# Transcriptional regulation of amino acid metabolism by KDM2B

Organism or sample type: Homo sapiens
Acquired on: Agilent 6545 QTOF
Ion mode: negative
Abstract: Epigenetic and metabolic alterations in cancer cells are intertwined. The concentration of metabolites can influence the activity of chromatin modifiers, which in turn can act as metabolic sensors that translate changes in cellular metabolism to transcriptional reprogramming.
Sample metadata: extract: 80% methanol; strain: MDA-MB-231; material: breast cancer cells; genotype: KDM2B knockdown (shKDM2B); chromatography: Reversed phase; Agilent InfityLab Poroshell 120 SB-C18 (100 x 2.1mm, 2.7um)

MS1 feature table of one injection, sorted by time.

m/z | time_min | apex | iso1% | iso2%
235.0392 | 1.54 | 1.4e5 | - | -
282.9138 | 1.54 | 1.2e5 | - | -
199.0370 | 1.54 | 1.2e5 | - | -
119.9456 | 1.54 | 8.1e4 | - | -
284.9100 | 1.54 | 6.3e4 | - | -
519.0835 | 1.54 | 5.6e4 | - | -
316.8322 | 1.54 | 4.6e4 | - | -
242.0779 | 1.54 | 3.9e4 | - | -
594.8771 | 1.54 | 3.6e4 | - | -
312.8847 | 1.54 | 3.5e4 | - | -
342.0744 | 1.54 | 3.3e4 | - | -
492.9647 | 1.54 | 3.3e4 | - | -
166.9953 | 1.55 | 2.3e5 | - | -
228.0637 | 1.55 | 8.2e4 | - | -
586.0598 | 1.55 | 5.7e4 | - | -
281.0544 | 1.55 | 4.2e4 | - | -
243.0621 | 1.57 | 1.7e5 | - | -
299.0374 | 1.57 | 1.3e5 | - | -
646.0355 | 1.57 | 4.7e4 | - | -
567.0529 | 1.57 | 4.2e4 | - | -
477.9479 | 1.57 | 3.6e4 | - | -
472.0015 | 1.58 | 3.3e5 | 12 | 24
142.9950 | 1.58 | 2.7e5 | - | -
523.9725 | 1.58 | 2.2e5 | 11 | 26
519.9315 | 1.58 | 2.0e5 | 18 | 96
382.0320 | 1.58 | 1.8e5 | - | -
579.8883 | 1.58 | 1.0e5 | - | -
875.0345 | 1.58 | 9.3e4 | 18 | -
492.0775 | 1.58 | 9.2e4 | - | -
577.8905 | 1.58 | 9.1e4 | - | -
529.9598 | 1.58 | 8.2e4 | - | -
514.0591 | 1.58 | 7.9e4 | - | -
581.9339 | 1.58 | 7.8e4 | - | -
583.9297 | 1.58 | 7.2e4 | - | -
430.0179 | 1.58 | 6.0e4 | - | -
501.9920 | 1.58 | 6.0e4 | - | -
531.9591 | 1.58 | 5.1e4 | - | -
439.0964 | 1.58 | 4.5e4 | - | -
534.0027 | 1.58 | 4.3e4 | - | -
668.0159 | 1.58 | 4.1e4 | - | -
775.0570 | 1.58 | 4.1e4 | - | -
536.0427 | 1.58 | 4.0e4 | - | -
641.8888 | 1.58 | 3.9e4 | - | -
597.9485 | 1.58 | 3.8e4 | - | -
497.9507 | 1.58 | 3.8e4 | - | -
452.0008 | 1.58 | 3.5e4 | - | -
479.9443 | 1.58 | 3.4e4 | - | -
715.1008 | 1.59 | 2.9e5 | 23 | -
394.0454 | 1.59 | 2.1e5 | - | -
683.1503 | 1.59 | 1.8e5 | 31 | -
173.0057 | 1.59 | 1.2e5 | - | -
416.0281 | 1.59 | 9.9e4 | - | -
705.1336 | 1.59 | 8.9e4 | - | -
456.0464 | 1.59 | 8.5e4 | - | -
539.9895 | 1.59 | 8.4e4 | - | -
610.0570 | 1.59 | 6.9e4 | - | -
897.0150 | 1.59 | 6.8e4 | - | -
853.0529 | 1.59 | 6.7e4 | - | -
475.9836 | 1.59 | 4.4e4 | - | -
639.8928 | 1.59 | 4.4e4 | - | -
180.9720 | 1.60 | 2.4e5 | - | -
170.9433 | 1.60 | 2.3e5 | - | -
248.0399 | 1.60 | 2.3e5 | - | -
434.0648 | 1.60 | 1.2e5 | - | -
245.0305 | 1.60 | 9.9e4 | - | -
234.8941 | 1.60 | 9.8e4 | - | -
358.0331 | 1.60 | 7.5e4 | - | -
576.9104 | 1.60 | 4.5e4 | - | -
247.0278 | 1.60 | 4.3e4 | - | -
372.0631 | 1.60 | 3.7e4 | - | -
266.9054 | 1.60 | 3.5e4 | - | -
482.9616 | 1.61 | 1.9e5 | - | -
410.0277 | 1.61 | 1.4e5 | - | -
176.0361 | 1.61 | 1.3e5 | - | -
384.0311 | 1.61 | 9.1e4 | - | -
166.0498 | 1.61 | 8.4e4 | - | -
301.0653 | 1.61 | 5.8e4 | - | -
123.0076 | 1.61 | 4.0e4 | - | -
675.1223 | 1.63 | 3.2e5 | - | -
448.0180 | 1.63 | 3.1e5 | - | -
445.9733 | 1.63 | 2.3e5 | - | -
665.1519 | 1.63 | 1.4e5 | - | -
412.0193 | 1.63 | 5.7e4 | - | -
604.9060 | 1.63 | 5.0e4 | 54 | -
418.0260 | 1.63 | 3.5e4 | - | -
679.1079 | 1.64 | 2.5e5 | 28 | -
835.0563 | 1.64 | 1.9e5 | - | -
691.1164 | 1.64 | 1.7e5 | - | -
986.1890 | 1.64 | 1.3e5 | - | -
111.0186 | 1.64 | 9.0e4 | - | -
935.1419 | 1.64 | 6.6e4 | - | -
129.0544 | 1.64 | 5.1e4 | - | -
92.0055 | 1.64 | 4.9e4 | - | -
964.2092 | 1.65 | 3.2e5 | 34 | -
278.1248 | 1.65 | 2.5e5 | - | -
344.0488 | 1.65 | 1.6e5 | - | -
651.1154 | 1.65 | 1.3e5 | - | -
321.0629 | 1.65 | 1.0e5 | - | -
1095.7694 | 1.65 | 9.8e4 | 141 | -
689.1129 | 1.65 | 8.6e4 | - | -
